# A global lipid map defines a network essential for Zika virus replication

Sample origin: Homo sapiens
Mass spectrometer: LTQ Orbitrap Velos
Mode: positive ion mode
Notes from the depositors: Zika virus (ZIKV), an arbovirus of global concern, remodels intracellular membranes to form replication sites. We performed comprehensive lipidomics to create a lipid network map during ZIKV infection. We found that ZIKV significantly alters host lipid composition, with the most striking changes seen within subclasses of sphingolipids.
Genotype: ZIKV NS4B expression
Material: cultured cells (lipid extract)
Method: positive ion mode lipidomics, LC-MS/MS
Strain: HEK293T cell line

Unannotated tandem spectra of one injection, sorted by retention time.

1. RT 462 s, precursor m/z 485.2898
#Product m/z;Abundance
133.0155;100
146.9952;12
151.0361;4
168.9840;17
187.0497;6
279.0786;5
285.1368;4
303.2502;4
315.1918;4
333.1668;15
335.2018;8
351.1528;32
359.1659;6
467.3051;5

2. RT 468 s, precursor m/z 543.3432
#Product m/z;Abundance
167.9812;22
227.1178;15
283.2479;27
390.7650;20
443.3041;25
456.4383;29
483.1535;23
485.2869;81
486.2755;20
507.3253;20
525.4650;86
526.5021;43
531.7847;17
535.0082;100

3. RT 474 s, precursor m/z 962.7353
#Product m/z;Abundance
231.1416;10
347.4068;7
405.3024;6
581.4426;6
597.5682;7
650.6262;7
655.7557;15
843.8940;7
903.1151;9
903.7945;5
904.6109;11
905.5853;11
944.4427;26
945.8403;100

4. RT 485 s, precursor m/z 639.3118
#Product m/z;Abundance
337.0246;3
338.0284;4
339.0299;3
393.0872;4
394.0907;7
395.0921;7
470.1217;2
471.1254;3
525.1827;2
526.1846;15
527.1872;35
582.2477;22
583.2501;100
639.3150;14

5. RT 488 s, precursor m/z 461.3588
#Product m/z;Abundance
83.1054;11
85.1005;23
141.1049;78
289.1168;81
303.2689;51
307.2413;34
321.3258;25
345.2176;20
401.2430;52
402.0969;11
403.2503;16
425.2398;17
443.4007;100
444.4120;20

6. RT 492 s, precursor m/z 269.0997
#Product m/z;Abundance
111.0476;4
147.0562;4
163.1044;3
187.2343;6
193.1110;4
194.1114;4
198.1793;4
204.1565;6
209.2215;12
213.1251;9
236.7372;2
239.1287;3
251.2510;100
251.9174;5

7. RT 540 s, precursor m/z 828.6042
#Product m/z;Abundance
171.1398;18
227.1776;100
227.9802;6
303.2255;3
309.2711;30
359.3538;5
529.5181;3
643.6771;8
741.6887;7
742.5571;3
768.7779;3
770.8994;3
810.6247;11
811.6981;52

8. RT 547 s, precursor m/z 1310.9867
#Product m/z;Abundance
347.3357;27
465.5176;65
523.4803;33
981.3862;31
1009.3950;24
1077.0754;22
1194.8781;27
1209.8632;31
1251.2245;46
1252.7961;100
1253.5349;41
1271.3912;90
1293.3030;86
1294.1105;34

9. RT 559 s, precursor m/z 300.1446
#Product m/z;Abundance
59.0644;2
123.9615;3
128.9742;3
173.2220;2
213.2390;4
226.2798;8
237.8116;3
240.0447;7
241.1682;12
245.1221;4
258.3203;2
282.2648;100
283.2604;26
284.6876;5

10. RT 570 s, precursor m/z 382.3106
#Product m/z;Abundance
159.1180;9
222.8917;5
239.3005;7
283.2605;5
295.3177;8
300.2510;100
307.3060;5
321.3573;7
336.3670;8
341.2035;13
347.1173;11
363.4268;16
364.3618;94
365.3585;25

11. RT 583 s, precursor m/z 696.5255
#Product m/z;Abundance
171.1073;47
171.8623;1
215.1443;1
227.2120;100
271.1767;2
303.2705;2
309.3658;5
315.2036;1
359.3051;3
598.7248;1
635.1027;2
660.1852;3
678.8890;3
679.5753;14

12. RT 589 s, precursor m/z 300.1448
#Product m/z;Abundance
170.1855;5
198.1750;5
212.0974;4
238.1484;10
240.0281;10
240.9528;6
241.8598;5
242.8058;21
245.1718;9
255.2636;12
264.1162;22
268.3357;8
282.3140;100
283.2494;40

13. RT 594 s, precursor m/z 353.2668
#Product m/z;Abundance
123.0912;10
144.9843;15
149.1658;9
171.2089;37
172.1567;17
173.1238;21
174.0418;7
219.2457;28
220.1909;32
293.2219;10
310.9311;13
317.3889;16
334.3875;37
335.3425;100

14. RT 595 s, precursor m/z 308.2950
#Product m/z;Abundance
128.0832;22
128.9807;55
142.0575;24
156.1750;20
170.1624;20
171.0864;61
176.0613;100
210.1543;23
212.2658;27
218.0867;89
226.2450;21
238.1844;20
245.2892;56
263.2838;21

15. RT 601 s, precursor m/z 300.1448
#Product m/z;Abundance
150.8242;4
201.1385;11
213.1347;3
238.1782;4
240.2679;25
243.2882;3
244.2677;5
259.0515;3
268.2014;3
272.3295;5
273.2750;9
281.1034;8
282.2328;100
283.2533;53

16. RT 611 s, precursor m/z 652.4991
#Product m/z;Abundance
171.1314;42
172.2110;5
227.1835;100
227.9562;5
309.2907;6
535.2111;4
536.1790;4
537.0449;4
594.5640;12
595.4485;4
610.4039;3
634.5506;29
635.4520;48
636.4329;7

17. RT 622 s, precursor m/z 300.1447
#Product m/z;Abundance
107.9975;4
142.0508;4
160.0835;5
172.1402;4
173.1146;3
213.1965;11
216.2562;3
240.1409;13
241.2488;3
242.1165;4
266.2230;4
268.1855;6
282.2438;100
283.0160;15

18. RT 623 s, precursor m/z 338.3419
#Product m/z;Abundance
88.1142;21
100.1339;4
113.8651;4
123.0679;8
198.1928;5
254.2866;12
266.1245;5
268.3245;6
278.3016;9
279.1604;6
293.3188;7
303.3582;52
320.2450;32
321.3272;100

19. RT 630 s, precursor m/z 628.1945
#Product m/z;Abundance
102.1155;3
167.9803;19
208.8404;4
275.1527;3
323.2313;4
341.3068;5
424.2010;3
449.2415;52
503.0033;3
510.2939;100
512.2978;5
524.7169;4
564.3699;3
610.3980;4

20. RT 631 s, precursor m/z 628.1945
#Product m/z;Abundance
323.3803;3
341.3580;10
342.3000;5
355.2236;4
510.3219;100
511.0813;3
512.2443;6
543.3535;3
568.2452;13
569.8229;7
570.8124;6
592.3397;3
610.4590;11
611.5910;9

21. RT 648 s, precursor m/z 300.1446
#Product m/z;Abundance
88.1243;4
91.9837;4
109.1205;4
179.1863;4
204.0455;8
212.2119;8
240.2809;21
241.0736;4
242.1727;11
245.0909;4
256.2892;9
265.1294;5
282.2600;100
283.2445;55

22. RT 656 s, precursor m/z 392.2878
#Product m/z;Abundance
71.0552;11
113.0980;31
114.1244;12
148.9664;100
149.9860;43
167.0345;28
168.0650;13
260.9079;11
262.0758;9
279.1623;47
280.1797;77
332.1895;5
374.4481;12
375.4087;4

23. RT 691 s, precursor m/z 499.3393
#Product m/z;Abundance
221.0652;26
277.2531;25
305.2363;41
397.1595;31
414.3507;51
421.4320;22
436.5366;23
439.2118;81
441.2834;100
457.2783;41
463.8896;29
472.5724;22
481.4514;68
482.2845;84

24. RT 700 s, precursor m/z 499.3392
#Product m/z;Abundance
332.2847;26
381.2232;29
383.2432;40
414.3687;27
415.3366;24
439.2810;31
440.2047;24
441.3425;78
442.1873;23
463.3549;76
464.3522;24
480.7650;30
481.5114;100
482.3909;52

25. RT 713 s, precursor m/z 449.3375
#Product m/z;Abundance
182.9979;9
185.1111;12
290.2613;9
333.0455;18
339.1053;25
347.1708;9
361.3679;9
362.3894;29
364.2304;21
385.7945;17
399.3054;16
413.2228;27
431.3509;100
432.3540;24

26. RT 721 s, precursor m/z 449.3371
#Product m/z;Abundance
290.2417;45
291.0626;13
293.2989;22
313.3287;16
331.0032;37
361.3583;27
388.2769;13
389.0160;13
390.8348;11
392.0603;23
404.3480;16
407.3399;24
431.3450;100
432.3772;54

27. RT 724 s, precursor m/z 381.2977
#Product m/z;Abundance
137.0983;7
237.0907;9
247.1872;10
289.3030;12
291.3490;11
315.2867;37
321.3333;14
345.3916;12
346.2970;9
359.7829;8
362.3162;9
363.3628;100
364.3411;30
367.3471;9

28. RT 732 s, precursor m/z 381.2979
#Product m/z;Abundance
167.1174;17
173.1277;20
247.1826;16
289.2058;23
297.1858;15
308.9365;10
315.3463;30
322.1100;10
323.2248;10
337.2639;10
345.2883;12
362.4077;20
363.3641;100
364.4028;28

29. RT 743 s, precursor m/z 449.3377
#Product m/z;Abundance
142.1568;29
181.2200;19
247.1271;14
290.1978;75
332.1773;28
333.2703;34
334.1899;16
389.0286;18
390.0690;23
391.1291;16
395.2792;14
417.4162;27
431.4567;100
432.4411;48

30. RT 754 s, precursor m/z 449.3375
#Product m/z;Abundance
141.1846;16
142.1241;14
290.3246;17
308.9901;12
313.2959;16
362.1370;22
367.4455;16
377.2741;11
389.1829;15
392.2046;17
404.2615;13
413.4919;29
431.4142;100
432.4183;16

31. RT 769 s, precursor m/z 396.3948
#Product m/z;Abundance
254.1707;16
281.1732;18
285.2931;29
310.6785;21
331.2992;15
333.3240;13
336.3428;80
338.3859;16
339.1090;19
352.3030;23
360.1193;25
361.2298;24
378.3854;100
379.2955;77

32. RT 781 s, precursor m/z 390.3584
#Product m/z;Abundance
162.9436;2
198.1957;1
274.9363;1
275.9384;1
370.9478;2
372.4608;13
373.3989;100
374.0054;11

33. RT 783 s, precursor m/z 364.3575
#Product m/z;Abundance
83.0654;10
100.1132;100
182.1691;9
196.2078;15
210.2254;16
224.2198;14
238.2236;12
247.2469;38
252.2506;8
265.2947;25
266.2602;14
280.2696;15
294.3385;14
308.3528;20

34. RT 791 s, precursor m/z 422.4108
#Product m/z;Abundance
154.9482;19
227.2613;17
282.2186;21
293.2816;21
323.2050;18
335.3052;32
362.2906;17
363.0847;23
365.3331;30
384.4269;19
387.3559;23
391.4532;29
404.3463;100
405.3642;97

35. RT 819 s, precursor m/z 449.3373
#Product m/z;Abundance
141.0993;10
290.1842;19
291.2528;18
309.3602;9
318.9858;9
321.1668;9
333.0797;9
334.1428;7
349.2290;10
377.1626;8
389.3646;18
391.1495;11
413.1942;19
431.4509;100

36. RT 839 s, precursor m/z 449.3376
#Product m/z;Abundance
265.1766;10
313.3408;14
331.0121;20
333.3443;11
360.3983;12
385.8957;12
389.2814;23
391.2480;12
392.9979;15
408.4276;21
417.4772;15
431.4668;100
432.4335;28
438.4355;20

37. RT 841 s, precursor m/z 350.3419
#Product m/z;Abundance
86.0337;5
115.0220;2
143.0538;5
144.0674;4
159.0972;1
171.0680;92
171.8273;2
217.0640;2
218.1265;100
247.2175;1
252.2828;1
291.0139;1
332.3564;4

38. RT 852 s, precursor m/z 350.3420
#Product m/z;Abundance
86.0020;3
115.0638;3
143.0466;4
144.1548;4
168.1259;1
171.0936;95
189.1954;2
218.1560;100
247.1779;1
332.3979;4

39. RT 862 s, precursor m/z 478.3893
#Product m/z;Abundance
391.2489;100
391.8763;4
393.0397;2
396.6939;3
416.8513;3
418.3008;5
419.3098;6
420.3517;12
421.3703;4
433.4392;34
434.6849;3
436.4074;3
460.2992;13
461.3720;7

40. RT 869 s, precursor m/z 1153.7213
#Product m/z;Abundance
309.3669;45
739.5384;51
791.4478;62
834.0787;49
846.6428;95
1009.3651;68
1043.2463;53
1093.6511;56
1095.5695;100
1096.3582;42
1118.5024;98
1121.9832;49
1136.1171;45
1138.3881;77

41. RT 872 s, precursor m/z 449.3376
#Product m/z;Abundance
190.1011;27
230.9234;32
287.9321;27
306.8088;33
324.3270;100
431.0142;34
432.7680;28
434.7056;28

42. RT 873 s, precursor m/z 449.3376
#Product m/z;Abundance
141.1304;24
142.0497;10
271.2349;11
291.2313;57
299.2784;17
375.2672;17
389.2985;9
392.2343;14
417.4662;25
421.9826;13
431.3631;100
432.2711;22
433.2412;14
440.9042;11

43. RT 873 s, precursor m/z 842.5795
#Product m/z;Abundance
176.9927;11
184.0739;93
463.2209;100
464.2230;30
481.2320;44
482.2368;11
485.2049;86
486.2078;68
487.2216;61
503.2169;20
504.2175;11
505.2298;38
657.5832;19
755.4501;14

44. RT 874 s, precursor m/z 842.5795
#Product m/z;Abundance
283.0007;30
459.2817;27
463.2244;83
464.2805;20
485.2682;50
486.2426;37
487.3060;75
505.3789;47
657.5846;100
755.6030;24
784.5746;15
806.5623;21
824.5391;56
825.5051;78

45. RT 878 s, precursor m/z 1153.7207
#Product m/z;Abundance
798.5536;29
805.5767;19
817.5964;100
818.5139;21
897.5519;31
915.5461;23
990.3888;34
1035.7483;19
1036.4651;18
1052.3427;35
1072.7867;30
1093.6072;70
1096.4897;57
1135.8147;48

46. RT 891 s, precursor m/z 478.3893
#Product m/z;Abundance
149.0816;4
279.2786;4
391.2238;100
392.0131;7
395.3301;5
397.7047;2
419.5037;4
420.7714;4
432.7484;8
433.4161;63
435.0190;3
442.4328;2
460.5381;17
461.4543;8

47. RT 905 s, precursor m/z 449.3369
#Product m/z;Abundance
86.1190;22
141.0488;100
142.1517;81
167.9837;17
289.0513;57
290.3389;40
291.1832;81
308.3350;65
309.2277;87
309.8335;21
387.8595;20
391.1568;26
431.4035;83
432.4202;27

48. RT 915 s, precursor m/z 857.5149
#Product m/z;Abundance
265.0457;2
282.9902;100
284.0288;1
575.5336;40
593.3376;1
597.5690;48
615.5411;5
621.3497;1
672.6558;2
770.6116;3
839.5724;1

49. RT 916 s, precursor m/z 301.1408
#Product m/z;Abundance
125.1666;34
160.1220;40
161.1221;35
171.1651;34
172.1418;25
173.1499;22
175.0814;24
189.1100;74
227.2698;33
240.2691;77
245.0980;89
255.2045;53
259.2319;43
283.3301;100

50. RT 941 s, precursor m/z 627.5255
#Product m/z;Abundance
171.1091;1
203.1411;4
204.0927;3
266.1937;2
269.2150;4
270.1790;6
271.2166;3
287.2792;1
339.2959;63
340.3016;100
341.2734;55
341.8893;3
394.3495;2
395.4042;1

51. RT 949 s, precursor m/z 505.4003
#Product m/z;Abundance
195.2302;21
199.1820;34
265.2775;22
340.2850;19
391.3596;35
408.2747;21
413.2515;38
445.0357;24
447.3448;21
477.3812;24
487.4721;64
488.5068;100
496.8446;73
497.5700;30

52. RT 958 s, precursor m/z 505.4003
#Product m/z;Abundance
248.2441;16
252.9792;25
266.3168;13
341.2867;8
375.0329;11
445.2706;48
447.0659;20
469.8736;23
473.4437;33
477.7495;21
478.6821;20
486.5253;17
487.5327;100
496.8150;19

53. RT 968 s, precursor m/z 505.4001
#Product m/z;Abundance
226.1756;14
234.2266;13
281.0684;12
283.1841;24
335.0713;13
351.3896;11
354.2144;18
387.2779;11
391.3889;14
415.0667;19
447.1843;29
470.4856;11
487.6502;100
488.5332;65

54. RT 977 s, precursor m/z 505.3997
#Product m/z;Abundance
267.2882;10
269.1152;8
276.2119;8
285.2106;12
309.3131;9
341.3301;10
422.4635;10
425.4861;8
438.3950;12
447.3957;17
473.4542;7
487.5144;75
488.4934;100
496.1178;7

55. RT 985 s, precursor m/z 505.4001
#Product m/z;Abundance
237.1007;13
366.2935;16
368.2547;14
376.3682;53
407.4235;30
422.4193;32
447.2209;87
448.3431;18
457.7751;16
469.4811;15
473.4684;20
487.4568;100
488.4632;68
489.5154;13

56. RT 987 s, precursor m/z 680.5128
#Product m/z;Abundance
125.0000;3
184.0736;100
185.0772;27
186.0779;13

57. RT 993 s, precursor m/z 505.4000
#Product m/z;Abundance
267.1536;24
283.1730;19
388.9970;18
428.2863;21
447.4062;31
469.3812;31
470.4554;19
486.6617;29
487.4907;100
488.4689;35
489.4308;23
495.4425;34
496.3288;24
497.3134;21

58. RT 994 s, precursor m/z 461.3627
#Product m/z;Abundance
83.1047;11
85.0523;45
99.0482;45
113.0971;3
141.0834;86
149.0150;11
155.0137;51
166.9889;5
289.0531;100
303.0787;80
307.1231;44
321.1711;38
443.2816;8
444.3573;3

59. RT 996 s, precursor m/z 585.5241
#Product m/z;Abundance
157.0981;9
159.1220;7
185.0761;11
187.0508;8
203.1412;36
213.0968;7
225.1306;8
263.2639;7
269.1602;100
271.2281;14
281.2413;33
287.2085;19
299.2384;12
353.3735;9

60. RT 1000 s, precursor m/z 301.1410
#Product m/z;Abundance
119.1464;94
121.1115;21
160.1421;13
171.0511;94
189.0494;100
203.2278;23
226.2145;55
245.1907;38
265.2492;88

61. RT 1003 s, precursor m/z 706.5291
#Product m/z;Abundance
125.0001;3
184.0737;100
185.0773;27
186.0780;12

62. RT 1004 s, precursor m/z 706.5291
#Product m/z;Abundance
184.0356;100
185.0271;30
185.9939;13

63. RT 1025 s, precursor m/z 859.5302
#Product m/z;Abundance
202.9874;1
264.9584;3
282.9714;100
577.5541;36
578.2811;2
595.4055;1
599.5577;38
603.3369;2
617.5588;6
841.5790;1

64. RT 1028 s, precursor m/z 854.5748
#Product m/z;Abundance
184.0605;20
221.2223;6
287.0446;8
577.5490;8
599.5165;7
669.6590;12
671.6614;10
767.4661;30
768.5089;14
794.3008;14
795.6249;18
836.7786;30
837.6317;100
838.7191;7

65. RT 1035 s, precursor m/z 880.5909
#Product m/z;Abundance
125.9505;3
184.0737;75
197.2324;3
201.9731;3
241.7915;3
286.9909;100
305.0012;7
386.8621;3
400.0901;3
509.2023;5
625.2671;3
699.6091;3
760.0594;3
793.4787;36

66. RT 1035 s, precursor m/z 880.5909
#Product m/z;Abundance
183.9530;3
287.0490;100
577.6783;2
597.6878;3
599.5461;5
621.6467;3
625.4326;14
627.6177;2
719.7003;3
793.5836;77
794.6618;6
822.6888;10
862.7557;2
863.5376;6

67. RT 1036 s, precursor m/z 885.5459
#Product m/z;Abundance
203.0684;1
264.9846;2
282.9771;100
283.6908;8
441.2836;2
603.5719;44
621.3735;2
625.5888;58
626.4578;1
643.6180;8

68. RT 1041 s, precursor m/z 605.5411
#Product m/z;Abundance
135.0585;10
149.0759;8
163.1398;5
247.2545;19
248.2424;18
265.2513;89
266.2516;100
267.2390;18
321.3462;18
322.2833;28
323.2849;10
530.5446;21
531.5761;12
548.6539;5

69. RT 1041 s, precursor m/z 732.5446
#Product m/z;Abundance
184.0156;100
184.9978;26
186.0229;11

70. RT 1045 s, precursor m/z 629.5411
#Product m/z;Abundance
203.1582;3
204.1592;3
269.2440;4
270.2325;6
271.2550;2
287.2827;1
288.2259;1
340.3767;2
341.3899;63
342.3636;100
343.3269;46
344.2667;3
345.2618;1
396.3809;2

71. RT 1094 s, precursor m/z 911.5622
#Product m/z;Abundance
264.9756;1
282.9823;64
443.3521;1
627.3782;3
629.5857;26
651.5997;100
652.5120;2
669.6868;7

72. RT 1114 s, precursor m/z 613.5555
#Product m/z;Abundance
131.0563;9
157.0775;9
171.1076;11
185.1789;9
199.1483;9
203.1063;33
253.2353;10
269.1969;100
271.2808;15
287.2289;23
291.3341;9
309.2631;21
327.3029;9
381.3750;17

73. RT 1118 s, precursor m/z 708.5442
#Product m/z;Abundance
125.0001;3
184.0737;100
185.0773;28
186.0780;12

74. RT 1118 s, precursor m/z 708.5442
#Product m/z;Abundance
184.0766;100
185.0664;30
186.0667;12

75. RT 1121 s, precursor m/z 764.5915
#Product m/z;Abundance
93.0702;4
95.0858;5
104.1070;8
109.1009;4
119.0853;5
121.1012;4
133.1020;3
135.1167;3
184.0736;100
264.2675;5
337.2740;5
339.2906;12
579.5233;4
623.5036;26

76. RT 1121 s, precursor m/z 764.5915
#Product m/z;Abundance
183.9948;5
264.2861;1
577.6611;2
578.7120;3
579.6197;14
584.5911;2
623.5609;100
624.3163;3
706.5933;71
707.4264;3
746.6272;5

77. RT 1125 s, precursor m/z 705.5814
#Product m/z;Abundance
125.0004;2
184.0736;100
185.0770;27
186.0782;11

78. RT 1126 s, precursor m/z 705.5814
#Product m/z;Abundance
184.0220;100
185.0116;33
185.9709;13
687.6854;13

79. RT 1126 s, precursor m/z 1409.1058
#Product m/z;Abundance
685.7286;2
702.7857;2
703.6707;56
704.7322;3
705.8234;5
706.6495;72
717.7458;3
720.6260;8
809.8199;1
886.7172;3
887.7911;2
889.6313;100
890.4357;3
1350.0575;2

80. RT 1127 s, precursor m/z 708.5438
#Product m/z;Abundance
125.0000;3
184.0737;100
185.0773;27
186.0780;12

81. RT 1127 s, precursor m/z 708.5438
#Product m/z;Abundance
184.0154;100
185.0098;33
185.9828;15

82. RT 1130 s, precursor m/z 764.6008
#Product m/z;Abundance
184.0714;100
262.3187;1
480.5526;3
524.3639;8
579.6310;7
584.7136;2
623.6073;18
705.6954;2
706.6301;25

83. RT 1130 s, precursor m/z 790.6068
#Product m/z;Abundance
184.0092;20
262.2181;2
264.2618;1
363.3310;1
524.4601;1
591.6015;13
603.7388;4
604.5916;7
605.6057;61
610.6570;6
628.6368;3
649.5881;46
732.5845;100
733.3566;2

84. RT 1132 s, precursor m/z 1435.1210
#Product m/z;Abundance
685.6777;2
703.6018;55
704.2928;2
717.6079;3
732.5763;73
733.4467;3
746.6176;7
835.7571;2
886.7288;2
914.3669;2
915.6582;100
916.5812;2
1376.2686;1

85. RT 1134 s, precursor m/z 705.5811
#Product m/z;Abundance
124.9998;2
184.0735;100
185.0771;28
186.0779;11

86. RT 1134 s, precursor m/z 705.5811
#Product m/z;Abundance
184.0329;100
185.0166;30
186.0340;14
687.7329;18

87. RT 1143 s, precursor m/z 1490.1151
#Product m/z;Abundance
732.6064;92
733.6204;79
746.6643;14
747.6591;12
758.6371;100
759.6358;94
772.6639;14
773.6436;13
915.6970;5
916.7046;4
941.7716;6
942.7893;4
1431.0035;2
1432.1993;8

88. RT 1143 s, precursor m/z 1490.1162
#Product m/z;Abundance
732.6201;89
733.3097;3
746.6387;12
758.6188;100
759.4412;3
772.6201;15
817.6368;1
915.7080;6
941.7104;6
1431.1718;6

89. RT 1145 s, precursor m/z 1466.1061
#Product m/z;Abundance
732.6056;52
733.6331;100
734.5936;52
735.2810;3
746.6263;8
747.5941;12
748.6372;7
818.8513;1
915.5770;2
916.6826;5
917.7383;4
1406.2847;1
1407.2047;6

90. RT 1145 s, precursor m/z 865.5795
#Product m/z;Abundance
605.6721;14
679.7155;8
680.6887;100
724.5490;3
733.0068;5
734.6512;24
748.9837;3
754.6302;3
780.7808;8
782.8516;5
824.6096;6
827.5784;3
847.6942;5
848.6703;4

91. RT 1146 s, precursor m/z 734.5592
#Product m/z;Abundance
184.0588;100
185.0723;31
186.0830;11
350.2834;2
